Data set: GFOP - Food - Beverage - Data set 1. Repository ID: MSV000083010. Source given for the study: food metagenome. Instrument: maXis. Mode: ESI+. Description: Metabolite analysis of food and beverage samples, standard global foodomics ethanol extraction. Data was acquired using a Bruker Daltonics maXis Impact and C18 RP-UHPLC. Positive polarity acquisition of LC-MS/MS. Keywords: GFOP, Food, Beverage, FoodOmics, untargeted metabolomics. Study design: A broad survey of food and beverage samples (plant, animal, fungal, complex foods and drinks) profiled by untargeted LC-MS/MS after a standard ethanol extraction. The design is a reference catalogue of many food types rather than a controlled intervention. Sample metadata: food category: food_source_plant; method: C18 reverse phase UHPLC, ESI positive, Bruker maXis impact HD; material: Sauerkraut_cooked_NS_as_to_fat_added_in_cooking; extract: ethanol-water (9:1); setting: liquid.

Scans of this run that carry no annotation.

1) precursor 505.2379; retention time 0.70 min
mass/charge, Relative intensity %
490.272, 8
489.264, 16
472.243, 8
383.193, 10
371.203, 8
353.179, 6
346.087, 16
329.139, 6
301.140, 16
284.158, 24
272.125, 6
260.090, 8
238.117, 6
230.082, 8
221.047, 8
218.151, 8
204.086, 26
195.114, 14
186.076, 24
168.066, 18
146.059, 8
144.065, 30
139.060, 13
138.054, 100
129.101, 6
126.056, 34
116.072, 9

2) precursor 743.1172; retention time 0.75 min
mass/charge, Relative intensity %
624.036, 2
623.032, 13
622.028, 100
540.012, 2
122.096, 15
105.069, 8

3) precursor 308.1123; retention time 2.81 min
mass/charge, Relative intensity %
244.100, 20
198.091, 6
184.077, 8
172.073, 10
170.058, 5
160.076, 8
158.059, 12
144.082, 8
131.071, 14
130.065, 100
118.064, 7
110.070, 7

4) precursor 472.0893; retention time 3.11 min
mass/charge, Relative intensity %
397.054, 13
249.999, 6
211.021, 5
198.971, 13
197.978, 12
196.977, 100
192.012, 6
186.061, 4
178.964, 8
177.033, 5
148.972, 24
147.992, 7
146.993, 33
145.057, 4
130.053, 6
118.997, 10
110.939, 15
102.968, 5
84.046, 4

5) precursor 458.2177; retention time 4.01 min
mass/charge, Relative intensity %
458.216, 5
400.153, 5
399.141, 30
383.135, 3
382.134, 25
381.134, 100
370.138, 7
369.138, 26
366.105, 11
349.109, 3
322.086, 3
309.112, 12
291.099, 4
290.094, 5
287.052, 4
277.089, 3
276.077, 3
262.100, 4
249.095, 4
245.093, 3
230.160, 5
229.158, 7
221.081, 3
207.068, 3
161.060, 4
148.075, 3
147.079, 3
137.057, 3

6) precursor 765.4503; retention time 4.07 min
mass/charge, Relative intensity %
765.451, 9
595.340, 8
387.212, 3
386.211, 15
385.208, 100
381.249, 5
353.253, 6
289.156, 2
288.155, 12
268.164, 18
244.136, 2
213.122, 4
211.141, 4
183.148, 11

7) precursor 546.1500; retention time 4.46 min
mass/charge, Relative intensity %
443.086, 6
425.071, 16
407.069, 4
395.068, 4
383.067, 3
373.081, 7
355.073, 5
345.044, 3
317.058, 11
299.043, 8
281.030, 3
208.067, 10
207.065, 100
175.038, 31
149.011, 3
147.043, 8

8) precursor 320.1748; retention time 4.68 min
mass/charge, Relative intensity %
304.156, 4
303.152, 8
288.123, 3
161.080, 12
160.076, 100
156.083, 21
145.050, 12
144.080, 30
132.080, 3
131.000, 3
130.066, 5
129.068, 4

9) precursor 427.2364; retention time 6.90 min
mass/charge, Relative intensity %
354.203, 29
353.200, 100
341.199, 5
336.194, 24
335.190, 90
317.175, 22
262.105, 8
261.100, 36
243.088, 20
225.080, 7
132.102, 9

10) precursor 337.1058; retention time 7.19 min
mass/charge, Relative intensity %
320.202, 12
319.194, 100

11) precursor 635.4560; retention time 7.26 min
mass/charge, Relative intensity %
635.458, 6
373.226, 7
357.218, 3
356.219, 20
355.215, 100
338.208, 6
337.205, 40
319.191, 3
261.099, 6

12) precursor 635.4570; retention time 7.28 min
mass/charge, Relative intensity %
635.457, 6
374.225, 2
373.226, 7
357.220, 2
356.218, 19
355.215, 100
338.209, 7
337.204, 39
319.194, 4
261.101, 6
243.092, 3

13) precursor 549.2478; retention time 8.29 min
mass/charge, Relative intensity %
549.250, 100
522.258, 8
521.259, 26
493.260, 7
449.236, 4
433.206, 5

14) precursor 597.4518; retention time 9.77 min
mass/charge, Relative intensity %
597.446, 100
319.224, 28

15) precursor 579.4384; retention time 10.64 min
mass/charge, Relative intensity %
579.438, 100
301.213, 12

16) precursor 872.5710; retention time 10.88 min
mass/charge, Relative intensity %
872.576, 100
870.610, 5
869.349, 10
591.376, 5
475.293, 5
205.067, 6
203.058, 5

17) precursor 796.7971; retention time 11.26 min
mass/charge, Relative intensity %
796.799, 100
794.497, 7
793.505, 10
758.024, 12
757.526, 6
679.451, 6
670.959, 12
670.461, 13
642.447, 6
641.951, 9
641.425, 7
612.916, 10
583.399, 7
570.715, 5
569.382, 6
554.878, 6
554.373, 9
532.024, 6
525.348, 11
512.676, 10
496.330, 9
473.980, 6
467.302, 5
454.973, 8
438.292, 6
416.273, 7
409.266, 8
396.924, 5

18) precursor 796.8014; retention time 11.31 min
mass/charge, Relative intensity %
796.798, 100
793.801, 4
793.551, 5
737.503, 5
728.999, 5
699.977, 7
641.435, 9
612.913, 6
612.422, 4
605.459, 6
590.062, 4
583.896, 5
554.363, 7
525.858, 5
525.353, 10
513.005, 6
496.326, 11
493.328, 9
474.311, 5
467.313, 6
438.791, 6
416.274, 5
409.270, 6
389.255, 7
380.244, 6
351.728, 5
186.126, 7
175.135, 5

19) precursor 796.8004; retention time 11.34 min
mass/charge, Relative intensity %
796.799, 100
794.519, 5
793.510, 5
758.018, 6
728.499, 6
699.474, 6
670.955, 5
641.939, 5
641.448, 5
583.887, 6
583.391, 7
570.721, 5
563.385, 4
554.365, 8
532.022, 6
525.849, 5
525.351, 7
496.828, 5
493.334, 5
467.309, 6
447.290, 5
438.289, 7
435.282, 6
415.933, 4
409.268, 10
380.746, 5
380.248, 6
99.081, 5

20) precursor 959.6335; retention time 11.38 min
mass/charge, Relative intensity %
959.643, 100
957.642, 16
957.167, 6
956.635, 33
955.635, 29
881.577, 3
823.536, 5
766.499, 4
765.504, 3
707.448, 5
591.381, 4
307.259, 4
258.163, 3
233.171, 3
190.904, 3
157.127, 3

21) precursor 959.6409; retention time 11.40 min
mass/charge, Relative intensity %
959.639, 100
957.634, 11
957.168, 6
956.633, 25
955.635, 23
939.625, 3
823.538, 4
791.553, 4
765.476, 3
707.458, 4
591.365, 3
533.335, 6
475.287, 3
417.248, 5
157.123, 3

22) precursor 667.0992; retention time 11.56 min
mass/charge, Relative intensity %
667.104, 100
87.047, 7

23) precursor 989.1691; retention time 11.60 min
mass/charge, Relative intensity %
989.161, 100
987.190, 3
986.691, 4
823.537, 3
765.506, 4
707.461, 6
649.423, 4
591.367, 4
533.337, 3
475.290, 3
417.239, 3
258.160, 3
99.080, 3
87.046, 3

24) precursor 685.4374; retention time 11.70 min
mass/charge, Relative intensity %
685.434, 100
559.465, 2

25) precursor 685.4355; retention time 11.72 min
mass/charge, Relative intensity %
685.435, 100

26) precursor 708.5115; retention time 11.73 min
mass/charge, Relative intensity %
708.507, 3
706.137, 3
705.463, 5
665.456, 10
664.458, 38
663.454, 86
609.399, 12
608.396, 49
608.328, 3
607.391, 100
582.458, 3
581.453, 3
553.333, 6
552.330, 32
551.329, 97
497.274, 4
496.265, 16
495.264, 68
440.202, 4
439.206, 13
135.004, 3

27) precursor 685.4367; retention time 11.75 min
mass/charge, Relative intensity %
685.437, 100

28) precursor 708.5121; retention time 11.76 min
mass/charge, Relative intensity %
708.515, 4
665.461, 8
664.458, 47
663.455, 90
609.397, 9
608.395, 45
608.313, 3
607.391, 100
553.330, 5
552.331, 33
551.329, 90
497.275, 5
496.269, 24
495.270, 65
440.212, 4
439.203, 15

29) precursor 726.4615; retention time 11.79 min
mass/charge, Relative intensity %
687.441, 11
686.441, 48
685.437, 100

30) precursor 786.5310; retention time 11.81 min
mass/charge, Relative intensity %
782.792, 7
664.451, 7
663.451, 7
612.419, 5
607.391, 6
551.325, 7
467.307, 6
416.281, 8
415.943, 8
409.266, 6
389.257, 5
380.241, 5
325.210, 5
128.108, 5
125.085, 17
124.087, 100
123.092, 11
117.089, 5
108.086, 7

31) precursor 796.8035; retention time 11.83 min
mass/charge, Relative intensity %
796.797, 100
758.516, 5
737.506, 7
728.495, 10
670.963, 5
670.457, 6
663.462, 6
641.434, 6
607.392, 6
590.062, 5
583.898, 7
583.392, 8
554.377, 9
551.335, 9
532.035, 5
525.348, 5
496.331, 5
493.664, 5
493.322, 6
467.314, 5
438.789, 6
435.289, 6
416.271, 5
415.945, 4
409.263, 7
380.254, 8
175.131, 4
99.080, 5

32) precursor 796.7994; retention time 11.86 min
mass/charge, Relative intensity %
796.800, 100
728.992, 3
728.501, 4
699.986, 3
670.454, 4
663.464, 4
641.436, 7
612.911, 4
612.418, 4
607.389, 4
583.394, 7
554.874, 4
554.367, 6
551.703, 3
551.328, 5
532.364, 4
525.858, 4
525.344, 3
513.015, 7
496.327, 6
493.994, 3
493.330, 4
473.982, 4
467.309, 4
454.968, 5
438.285, 5
435.277, 3
380.251, 5

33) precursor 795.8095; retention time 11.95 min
mass/charge, Relative intensity %
793.589, 100
787.042, 43
786.542, 39
728.999, 43
728.495, 51
671.463, 38
670.958, 61
670.457, 53
641.945, 45
641.432, 60
612.418, 73
590.405, 48
583.396, 97
505.328, 46
497.301, 37
496.330, 82
473.978, 84
467.307, 61
447.292, 38
438.784, 41
438.287, 71
435.281, 51
415.942, 40
409.772, 45
390.921, 45
380.251, 56
215.144, 64
117.093, 49

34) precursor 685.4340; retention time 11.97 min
mass/charge, Relative intensity %
685.434, 100
617.505, 4
616.503, 20
615.495, 43
559.520, 3
90.978, 3

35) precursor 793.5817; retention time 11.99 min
mass/charge, Relative intensity %
793.582, 100
699.968, 3
699.477, 4
641.941, 5
612.407, 4
583.395, 3
554.378, 4
551.705, 3
537.340, 5
532.020, 3
525.357, 4
513.011, 4
512.672, 5
497.310, 16
496.333, 4
493.668, 3
493.327, 4
474.318, 7
473.977, 4
467.308, 3
447.299, 4
438.793, 3
435.291, 6
416.275, 3
409.270, 7
380.248, 3
322.208, 4
215.143, 3

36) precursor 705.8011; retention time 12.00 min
mass/charge, Relative intensity %
705.802, 100
663.453, 6
642.520, 5
641.512, 17
551.337, 6
533.331, 8
510.316, 8
452.286, 6

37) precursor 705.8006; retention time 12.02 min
mass/charge, Relative intensity %
705.800, 100
690.453, 6
690.119, 4
642.517, 4
641.512, 5
607.417, 5
551.334, 6
510.336, 4
495.268, 3

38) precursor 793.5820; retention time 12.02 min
mass/charge, Relative intensity %
793.582, 100
699.470, 6
612.921, 6
612.410, 6
583.895, 5
583.392, 7
570.718, 7
554.867, 6
554.369, 8
537.341, 8
525.350, 10
513.005, 9
512.668, 8
498.315, 5
497.312, 9
496.333, 8
493.332, 8
467.310, 7
454.970, 8
447.292, 7
438.291, 8
435.280, 5
416.269, 5
409.269, 6
389.251, 5
215.144, 5
157.103, 5
117.091, 5

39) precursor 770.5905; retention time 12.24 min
mass/charge, Relative intensity %
767.530, 3
725.598, 4
704.618, 10
703.604, 47
702.600, 100

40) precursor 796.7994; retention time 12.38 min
mass/charge, Relative intensity %
796.802, 100
793.481, 3
758.012, 3
757.521, 3
729.007, 3
728.490, 3
670.454, 5
641.924, 3
641.434, 4
612.410, 6
583.897, 2
583.396, 4
554.364, 3
532.016, 2
512.678, 2
496.318, 3
493.661, 3
493.323, 4
473.975, 3
467.309, 4
447.292, 5
438.788, 3
438.282, 7
435.287, 4
429.271, 2
415.943, 3
409.265, 3
117.088, 2

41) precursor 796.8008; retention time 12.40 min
mass/charge, Relative intensity %
796.801, 100
793.507, 3
758.022, 5
728.998, 4
699.981, 4
699.482, 5
670.955, 3
670.454, 6
641.427, 6
612.414, 5
583.392, 7
563.373, 3
554.875, 4
554.376, 6
532.019, 4
525.353, 8
512.679, 5
493.659, 3
493.336, 6
474.314, 5
467.310, 5
438.288, 8
435.292, 6
416.269, 5
415.934, 5
409.270, 4
389.247, 3
186.125, 5

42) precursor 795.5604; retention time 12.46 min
mass/charge, Relative intensity %
793.504, 51
757.522, 48
728.995, 55
699.989, 50
699.473, 77
670.970, 47
670.456, 100
641.434, 81
583.895, 43
583.394, 49
554.878, 46
554.368, 77
532.688, 55
532.359, 44
525.850, 53
525.352, 99
512.681, 53
496.834, 50
496.330, 56
493.663, 56
474.312, 47
473.974, 56
467.302, 51
447.293, 64
438.292, 78
435.287, 64
409.268, 85
175.133, 47

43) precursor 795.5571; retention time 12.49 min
mass/charge, Relative intensity %
758.547, 34
757.520, 54
729.003, 40
699.988, 44
699.483, 44
670.968, 100
670.459, 60
641.453, 41
612.416, 90
554.874, 47
554.373, 90
532.347, 39
525.348, 92
496.334, 47
493.659, 39
493.333, 55
474.325, 55
473.979, 35
467.305, 52
454.972, 52
438.795, 45
438.290, 56
435.285, 65
415.943, 34
380.247, 55
351.227, 36
186.123, 67
132.989, 38

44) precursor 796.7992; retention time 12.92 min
mass/charge, Relative intensity %
796.799, 100
793.507, 4
758.518, 3
757.509, 4
728.494, 4
699.476, 5
670.454, 4
641.438, 5
612.913, 4
612.413, 4
583.896, 4
583.396, 4
554.874, 3
532.029, 4
525.852, 5
525.351, 4
496.328, 5
493.670, 4
493.328, 3
474.316, 4
473.983, 4
467.805, 3
467.311, 6
454.971, 4
438.290, 5
435.289, 4
409.770, 4
409.270, 4

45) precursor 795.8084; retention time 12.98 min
mass/charge, Relative intensity %
793.494, 93
757.517, 53
699.477, 48
670.453, 75
641.931, 69
641.435, 79
612.920, 51
612.409, 72
583.394, 43
554.868, 51
554.367, 59
551.363, 65
532.681, 53
532.022, 45
525.352, 45
496.824, 44
493.333, 93
473.973, 100
467.811, 50
467.315, 87
438.292, 85
435.285, 49
410.272, 60
409.266, 70
380.251, 50
377.241, 55
186.126, 57
135.003, 68

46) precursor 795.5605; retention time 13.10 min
mass/charge, Relative intensity %
793.493, 100
699.972, 92
699.480, 55
525.852, 77
525.351, 88
513.339, 59
512.669, 67
474.651, 72
467.311, 62
380.242, 70
342.774, 70
